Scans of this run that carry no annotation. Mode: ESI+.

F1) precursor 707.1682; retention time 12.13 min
30-100%: [707.166]
10-30%: [703.548,184.074]
0-10%: [705.584,705.527,705.465,704.556,704.533,704.492,703.448,563.496,454.880,447.124,430.105,298.068,225.049,185.078,125.003]

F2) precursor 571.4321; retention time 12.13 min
30-100%: [571.433,569.412]
0-10%: [569.497,568.463,568.429,568.369,555.427,428.241,329.177,318.213,302.227,279.244,234.080,216.275,171.096,165.132,161.134,117.070]

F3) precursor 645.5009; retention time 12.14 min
30-100%: [645.503,643.491]
10-30%: [643.422,642.480]
0-10%: [642.547,641.474,627.497,553.273,469.769,409.368,378.175,332.255,325.123,305.288,304.250,301.147,263.135,114.055]

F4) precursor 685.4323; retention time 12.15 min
30-100%: [685.436]
10-30%: [683.527,683.487]
0-10%: [682.501,682.412,583.386,508.298,398.159,331.220,273.908,262.196,215.803,204.154,204.090,194.209,187.151,184.074,117.091]

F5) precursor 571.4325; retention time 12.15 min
30-100%: [571.431,569.413]
10-30%: [568.442,568.401]
0-10%: [555.973,555.456,459.350,329.226,319.234,311.215,289.207,265.272,234.078,206.133,175.074,172.121,120.050,86.095]

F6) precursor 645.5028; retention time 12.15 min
30-100%: [645.499,643.492]
10-30%: [643.366,642.473]
0-10%: [641.447,627.456,573.511,549.100,524.417,483.302,364.252,276.200,247.131,201.097,147.115,142.937,123.120,81.030]

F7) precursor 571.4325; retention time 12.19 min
30-100%: [571.433,569.417]
10-30%: [569.501,568.412]
0-10%: [558.472,555.412,528.483,367.910,341.316,314.201,307.779,293.203,292.196,235.126,205.157,193.109,192.114,176.118]

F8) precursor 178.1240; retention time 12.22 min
30-100%: [178.123]
10-30%: [119.036]
0-10%: [136.089]

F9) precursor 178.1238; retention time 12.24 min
30-100%: [178.124]
10-30%: [119.052]
0-10%: [138.065,120.077]

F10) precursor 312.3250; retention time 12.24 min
30-100%: [312.329]
10-30%: [247.240]
0-10%: [310.306,272.141,265.249,258.966,256.264,255.231,229.120,200.200,135.129,129.125,125.134,113.102,111.116,107.084,97.100,94.066]

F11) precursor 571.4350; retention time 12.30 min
30-100%: [571.432,569.416]
10-30%: [569.494,568.426]
0-10%: [569.262,563.411,556.754,313.191,263.241,259.156,234.164,219.135,201.897,199.136,164.920,164.080,157.107,76.966]

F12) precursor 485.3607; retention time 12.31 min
30-100%: [485.356]
10-30%: [483.350]
0-10%: [483.383,482.547,482.397,482.230,482.200,464.425,426.379,331.230,276.110,249.011,233.147,219.167]

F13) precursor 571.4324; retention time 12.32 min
30-100%: [571.436,569.417]
10-30%: [569.488,262.156,164.919]
0-10%: [568.408,558.466,555.433,550.554,426.273,417.382,320.232,291.198,290.184,287.078,194.207,167.092,123.045]

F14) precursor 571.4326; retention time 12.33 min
30-100%: [571.435,569.418]
10-30%: [191.108]
0-10%: [569.487,568.443,568.409,529.016,442.375,389.354,330.250,318.217,292.205,290.188,262.156,247.138,164.918,133.102,123.041]

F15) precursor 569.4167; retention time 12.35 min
30-100%: [569.413,567.429]
10-30%: [566.438,531.445,348.256]
0-10%: [567.568,567.364,566.716,511.340,329.252,290.269,290.178,290.103,232.220,191.104,164.917,161.136,123.044]

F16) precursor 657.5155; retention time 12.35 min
30-100%: [657.509,655.515]
0-10%: [655.381,654.506,641.484,446.351,444.288,347.252,346.254,345.230,322.185,302.195,248.192,235.127,199.107,189.127,147.080,101.071]

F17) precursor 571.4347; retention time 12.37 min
30-100%: [571.432,569.415]
0-10%: [569.805,569.304,568.617,568.420,556.446,362.747,290.216,290.190,249.248,200.949,200.906,191.109,189.126,187.003,164.919,108.090]

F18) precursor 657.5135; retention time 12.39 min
30-100%: [657.509]
10-30%: [655.525,655.495,654.518]
0-10%: [654.478,654.434,519.518,488.324,471.032,446.370,445.355,265.143,263.194,249.217,194.131,149.096,133.100,95.084]

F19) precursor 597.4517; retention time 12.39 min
30-100%: [597.451,595.507,595.428]
10-30%: [594.489,594.434,346.252]
0-10%: [529.496,290.185,280.291,218.123,217.088,166.062,160.915,160.141,143.938,119.083,102.014,87.068]

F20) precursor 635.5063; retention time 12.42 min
30-100%: [635.501,633.502]
10-30%: [633.157,632.498,525.469,330.252]
0-10%: [633.571,633.408,618.492,617.516,603.431,544.477,543.476,526.464,329.240,328.234,307.254,280.238]

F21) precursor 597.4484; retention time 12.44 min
30-100%: [597.446,595.510]
10-30%: [595.434]
0-10%: [595.359,594.497,594.440,512.283,480.286,467.351,396.919,298.261,297.176,234.161,225.041,175.111,142.943,131.120,83.086]

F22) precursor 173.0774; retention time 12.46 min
30-100%: [173.079]
10-30%: [130.064]
0-10%: [157.099,131.064]

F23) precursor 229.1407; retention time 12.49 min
30-100%: [229.143]
10-30%: [189.114,160.127,159.946,151.118,149.091,148.085,126.025,85.063]
0-10%: [190.122,150.067]

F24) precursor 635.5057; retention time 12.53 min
30-100%: [635.507,633.502]
10-30%: [632.510,543.483,330.252,328.238]
0-10%: [633.151,631.498,617.529,560.415,544.479,525.461,331.257,309.276,291.231,280.139,277.237,273.189]

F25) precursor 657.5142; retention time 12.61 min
30-100%: [655.523]
10-30%: [654.507]
0-10%: [655.952,655.751,655.416,648.538,643.460,573.521,517.052,496.337,413.773,365.316,344.193,337.231,263.257,221.149,203.105,135.115]

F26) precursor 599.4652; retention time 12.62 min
30-100%: [599.464,597.450]
10-30%: [597.519,596.498,596.429]
0-10%: [597.293,583.442,543.346,489.384,347.258,292.201,277.187,275.202,231.021,209.146,176.119,166.128,152.079]

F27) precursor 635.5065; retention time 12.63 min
30-100%: [635.503]
10-30%: [633.508,632.497,525.472,330.255,328.238]
0-10%: [633.449,633.140,617.516,615.957,595.425,543.477,493.384,331.256,329.239,145.093,144.934,101.070]

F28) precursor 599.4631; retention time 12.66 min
30-100%: [599.461,597.446]
10-30%: [597.514,596.504]
0-10%: [596.424,596.295,583.462,551.453,346.245,333.273,300.260,292.200,263.157,260.219,247.130,233.185,233.153,203.959]

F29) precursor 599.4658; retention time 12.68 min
30-100%: [599.463,597.445]
10-30%: [597.514,596.505]
0-10%: [597.393,596.427,524.352,506.172,497.305,489.393,389.327,279.226,266.009,235.129,229.197,192.110,175.149,159.130]

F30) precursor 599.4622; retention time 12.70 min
30-100%: [599.464,597.447]
10-30%: [597.523,596.512]
0-10%: [597.277,596.394,585.489,583.481,582.471,439.349,347.249,319.220,292.203,275.167,222.131,197.130,177.124,149.097]

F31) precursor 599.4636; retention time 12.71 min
30-100%: [599.462,597.451]
10-30%: [597.514,596.500]
0-10%: [596.423,595.335,583.478,579.504,557.447,304.196,278.231,275.168,261.217,212.051,163.076,160.959,153.125,109.104]

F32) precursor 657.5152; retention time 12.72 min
30-100%: [655.519]
10-30%: [654.513,654.467]
0-10%: [655.427,653.508,637.525,532.889,499.408,346.250,307.272,287.235,234.829,194.128,187.130,179.085,166.128,117.072,108.082]

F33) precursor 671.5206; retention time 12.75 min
30-100%: [671.521,669.504]
10-30%: [669.961,669.554]
0-10%: [669.441,668.543,668.489,653.508,612.905,380.242,347.261,331.220,247.829,215.164,207.130,157.127,149.126,101.070]

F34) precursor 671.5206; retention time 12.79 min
30-100%: [671.526,669.508]
10-30%: [669.967]
0-10%: [669.428,669.007,668.822,668.778,668.607,668.107,655.855,364.259,347.261,331.268,319.227,263.160,208.146,135.120,82.939]

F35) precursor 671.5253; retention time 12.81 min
30-100%: [671.519,669.506]
10-30%: [668.447,668.116]
0-10%: [669.968,669.420,668.692,668.513,627.500,576.300,530.718,365.246,354.928,340.699,331.182,297.697,245.226,117.090]

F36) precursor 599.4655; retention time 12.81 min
30-100%: [599.464,597.448]
10-30%: [597.518,596.501]
0-10%: [597.357,596.402,583.468,548.504,417.379,377.268,290.181,265.009,256.962,233.150,191.104,171.102,163.152,123.045]

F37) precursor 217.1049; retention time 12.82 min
30-100%: [217.105]
10-30%: [173.116]

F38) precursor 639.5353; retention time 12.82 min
30-100%: [639.533,637.524,636.503]
0-10%: [637.433,624.185,620.538,619.521,601.425,545.360,527.486,396.139,354.341,330.253,315.829,315.204,235.132,179.142,175.137]

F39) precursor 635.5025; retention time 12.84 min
30-100%: [635.501,633.509]
10-30%: [632.510]
0-10%: [633.160,632.570,632.465,631.522,617.519,615.538,569.477,527.484,331.264,330.251,329.241,264.228,175.133,119.087,109.100]

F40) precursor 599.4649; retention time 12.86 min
30-100%: [599.463,597.516,597.449]
10-30%: [596.508]
0-10%: [597.153,579.515,557.498,507.431,477.043,447.307,318.220,309.209,269.192,223.093,198.010,191.129,187.076,153.101]

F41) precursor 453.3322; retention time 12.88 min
30-100%: [453.336,187.037]
10-30%: [451.334]
0-10%: [450.366,450.334,379.151,188.042,186.994,186.028,184.047,151.152]

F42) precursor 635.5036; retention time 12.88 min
30-100%: [635.503,633.503]
10-30%: [632.495,328.242]
0-10%: [633.163,619.538,614.512,545.489,519.491,509.482,421.345,415.329,373.269,330.258,279.232,174.133,153.167,111.120]

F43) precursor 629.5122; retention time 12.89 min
30-100%: [629.510,627.495]
10-30%: [626.481]
0-10%: [612.501,611.501,610.479,609.487]

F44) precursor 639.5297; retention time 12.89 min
30-100%: [639.530,637.510,636.508]
10-30%: [637.444]
0-10%: [637.180,636.414,636.136,601.511,529.501,527.494,517.496,344.216,330.257,313.306,307.257,257.103,181.203,175.145]

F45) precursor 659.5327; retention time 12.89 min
30-100%: [659.534,657.542,656.532]
0-10%: [657.800,657.417,650.920,641.536,567.479,447.395,447.310,377.296,359.371,354.253,348.263,261.187,217.118,177.086,81.072]

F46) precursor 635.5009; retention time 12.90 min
30-100%: [635.503,633.502]
10-30%: [632.516,632.465,527.481,422.370,421.374,330.251,328.236,245.228]
0-10%: [633.428,546.488,545.490,329.241,310.234,203.180,189.166,164.929]

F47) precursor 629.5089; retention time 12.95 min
30-100%: [629.511,627.494]
10-30%: [626.483]
0-10%: [627.435,627.336,612.512,611.500,609.479,303.226]

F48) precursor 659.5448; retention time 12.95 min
30-100%: [659.547,657.538]
10-30%: [656.516]
0-10%: [657.445,657.360,655.497,590.055,567.463,486.224,467.288,449.279,389.380,383.149,363.157,325.263,267.103,132.107,119.089]

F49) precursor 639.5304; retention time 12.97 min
30-100%: [639.533,637.517]
10-30%: [636.500,527.481,330.253]
0-10%: [637.194,636.150,635.505,564.252,555.493,545.491,336.227,327.306,313.243,265.859,264.216,209.244,164.911]

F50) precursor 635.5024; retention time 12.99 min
30-100%: [635.505,633.500]
10-30%: [633.936,633.399,632.504,617.523,545.493,330.247]
0-10%: [633.758,633.347,633.139,615.534,597.938,546.498,528.476,527.477,515.288,267.212]

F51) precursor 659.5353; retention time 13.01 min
30-100%: [657.539]
10-30%: [656.533]
0-10%: [657.429,657.327,655.510,625.549,571.507,569.498,509.332,473.084,348.262,330.248,223.126,175.150,170.202,161.097,157.041,118.989]

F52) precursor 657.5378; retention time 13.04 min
30-100%: [657.536,655.529]
0-10%: [654.539,653.781,626.654,625.916,612.917,541.450,519.396,459.385,360.247,345.226,307.270,288.142,288.075,185.815,152.080,92.055]

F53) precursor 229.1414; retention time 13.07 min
30-100%: [229.141]
0-10%: [182.902,181.964,176.096,149.070,141.984,139.979,128.963,121.976,120.976]

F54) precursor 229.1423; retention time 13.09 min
30-100%: [229.140]
0-10%: [184.886,168.950,163.009]

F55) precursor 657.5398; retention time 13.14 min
30-100%: [657.537,655.526]
10-30%: [654.520]
0-10%: [655.316,653.527,652.785,638.514,569.490,527.493,499.329,447.381,377.269,346.243,335.304,330.250,276.163,275.140,149.060]

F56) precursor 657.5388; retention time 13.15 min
30-100%: [657.535,655.529]
10-30%: [655.471,654.515]
0-10%: [655.605,654.466,642.551,639.519,638.526,607.214,562.618,556.658,451.277,338.949,264.175,150.960,137.106,129.053]

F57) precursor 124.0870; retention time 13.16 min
30-100%: [124.087]
10-30%: [123.091]
0-10%: [124.039,123.068]

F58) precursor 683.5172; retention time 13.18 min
30-100%: [683.522]
10-30%: [681.546,681.495]
0-10%: [681.431,680.556,653.979,645.530,645.450,490.938,398.238,380.254,376.265,345.233,331.227,313.176,186.121,166.131,108.084]

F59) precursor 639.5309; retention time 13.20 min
30-100%: [639.532,637.519]
10-30%: [636.525]
0-10%: [637.389,635.492,605.447,546.498,545.481,528.487,527.485,517.468,499.380,331.270,330.226,286.854,177.129,128.120,83.084]

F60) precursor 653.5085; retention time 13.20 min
30-100%: [653.507,651.492]
0-10%: [651.400,650.298,639.539,347.253,346.251,343.347,331.246,309.275,291.219,277.291,275.158,214.005,193.160,137.140,118.083,116.070]

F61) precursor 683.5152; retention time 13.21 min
30-100%: [683.518]
10-30%: [681.514]
0-10%: [681.465,681.423,680.972,680.540,679.557,663.453,611.518,321.246,263.168,245.154,244.166,172.111,155.115,119.096,118.085,108.088]

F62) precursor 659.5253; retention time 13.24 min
30-100%: [657.540,656.527]
0-10%: [655.525,641.779,615.435,613.515,583.448,569.488,564.432,354.251,334.309,330.259,327.082,244.154,235.172,233.231,217.116,116.061]

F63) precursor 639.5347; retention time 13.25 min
30-100%: [639.535,637.513]
0-10%: [636.925,636.504,635.510,619.561,619.533,528.490,403.366,377.344,331.255,330.252,305.888,223.128,164.923,147.123,123.047,101.067]

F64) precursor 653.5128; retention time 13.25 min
30-100%: [653.512,651.497]
10-30%: [650.475,346.249]
0-10%: [651.547,638.508,637.495,573.538,546.522,468.053,348.269,304.198,290.180,236.178,215.099,208.142,135.115,123.045]

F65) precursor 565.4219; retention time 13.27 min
30-100%: [565.422]
10-30%: [330.253,264.271,258.162,173.091]
0-10%: [563.494,563.404,562.500,545.507,544.503,405.375,331.254,327.334,311.311,310.311,282.284,265.274,191.104]

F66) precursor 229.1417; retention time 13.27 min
30-100%: [229.143]
10-30%: [186.107,162.998,161.111]
0-10%: [184.891,167.062,162.050]

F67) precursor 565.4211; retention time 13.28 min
30-100%: [565.421]
10-30%: [330.254,282.283,258.159,173.095]
0-10%: [563.460,563.408,562.474,547.511,545.512,544.503,509.356,331.253,311.308,310.308,264.265,259.165,257.276]

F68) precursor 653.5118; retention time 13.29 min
30-100%: [653.512]
10-30%: [651.490,346.249]
0-10%: [637.533,585.092,574.530,528.482,527.430,349.259,347.249,330.262,328.225,328.203,308.996,299.233,290.155,231.175,132.108]

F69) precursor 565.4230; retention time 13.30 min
30-100%: [565.422]
10-30%: [330.257,258.159]
0-10%: [563.432,563.392,562.489,545.518,544.504,331.247,310.345,310.313,309.329,283.282,282.282,281.298,259.158,243.134,173.094]

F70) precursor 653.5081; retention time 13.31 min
30-100%: [653.505]
10-30%: [651.502,346.243]
0-10%: [651.306,650.455,637.526,617.547,609.741,389.252,378.240,347.250,318.216,303.715,302.214,239.080,231.137,217.151,139.090]

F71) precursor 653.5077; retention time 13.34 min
30-100%: [653.508]
10-30%: [651.491,650.476,346.246]
0-10%: [651.571,651.440,623.007,607.461,493.366,393.211,381.747,336.216,330.264,309.279,307.272,139.116,87.094,86.892]

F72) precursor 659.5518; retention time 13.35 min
30-100%: [659.554,657.540]
10-30%: [656.528,656.480]
0-10%: [641.539,638.523,619.444,587.711,574.557,519.376,503.400,491.015,349.203,223.134,215.139,193.082,124.085,101.070]

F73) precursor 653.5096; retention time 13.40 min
30-100%: [653.512]
10-30%: [651.494]
0-10%: [650.544,639.627,637.512,628.750,527.325,447.993,348.264,346.259,345.243,275.164,236.135,225.162,151.069,110.033,97.099,84.090]

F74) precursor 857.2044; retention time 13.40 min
30-100%: [857.203,855.204]
0-10%: [855.081,853.663,522.141,513.014,448.994,372.108,237.956,223.062,163.114,80.947]

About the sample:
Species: Mus musculus
MS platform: maXis
Study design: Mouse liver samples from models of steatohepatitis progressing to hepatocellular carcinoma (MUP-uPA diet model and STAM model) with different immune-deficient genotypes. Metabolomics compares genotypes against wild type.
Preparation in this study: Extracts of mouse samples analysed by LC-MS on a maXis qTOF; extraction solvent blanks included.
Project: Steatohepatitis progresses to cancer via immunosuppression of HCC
